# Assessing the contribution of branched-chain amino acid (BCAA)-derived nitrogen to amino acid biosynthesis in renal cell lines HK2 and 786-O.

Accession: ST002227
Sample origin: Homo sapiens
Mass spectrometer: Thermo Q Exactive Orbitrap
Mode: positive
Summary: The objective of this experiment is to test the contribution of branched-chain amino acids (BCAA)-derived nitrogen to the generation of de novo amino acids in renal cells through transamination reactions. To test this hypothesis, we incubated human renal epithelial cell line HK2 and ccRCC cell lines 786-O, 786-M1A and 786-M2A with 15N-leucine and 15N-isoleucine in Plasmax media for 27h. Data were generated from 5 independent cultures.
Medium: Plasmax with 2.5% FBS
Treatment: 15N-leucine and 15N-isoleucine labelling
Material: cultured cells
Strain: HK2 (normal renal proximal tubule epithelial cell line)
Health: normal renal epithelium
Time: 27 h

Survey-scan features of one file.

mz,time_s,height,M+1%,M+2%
156.138,799,3.7e5,-,-
160.096,799,1.3e5,-,-
207.158,799,1.3e5,-,-
168.122,799,1.1e5,-,-
212.070,799,9.6e4,-,-
117.091,799,9.3e4,-,-
137.983,799,8.6e4,-,-
711.072,800,9.0e5,-,-
622.690,800,2.3e5,-,-
529.969,800,2.3e5,-,-
622.064,801,8.8e5,-,-
570.997,801,3.4e5,39,25
711.502,801,3.4e5,-,-
150.026,801,9.4e4,-,-
205.085,801,9.2e4,-,-
157.028,804,1.4e5,-,-
164.128,804,1.2e5,-,-
252.158,804,9.5e4,-,-
176.988,804,8.7e4,-,-
212.061,805,1.6e5,-,-
404.024,805,1.0e5,-,-
212.111,805,9.3e4,-,-
713.144,806,1.4e5,-,-
664.537,806,1.2e5,-,-
98.984,808,7.1e5,-,-
247.093,808,3.5e5,-,-
155.106,808,9.2e4,-,-
712.787,810,2.2e5,-,-
664.939,810,1.0e5,-,-
143.106,810,9.5e4,-,-
189.123,812,1.0e5,-,-
264.070,812,9.6e4,-,-
251.174,813,2.1e5,-,-
154.086,813,1.2e5,-,-
213.159,813,8.9e4,-,-
124.041,813,8.5e4,-,-
215.015,814,2.9e5,23,-
212.125,814,2.6e5,-,-
712.644,814,2.3e5,-,-
212.065,814,1.4e5,-,-
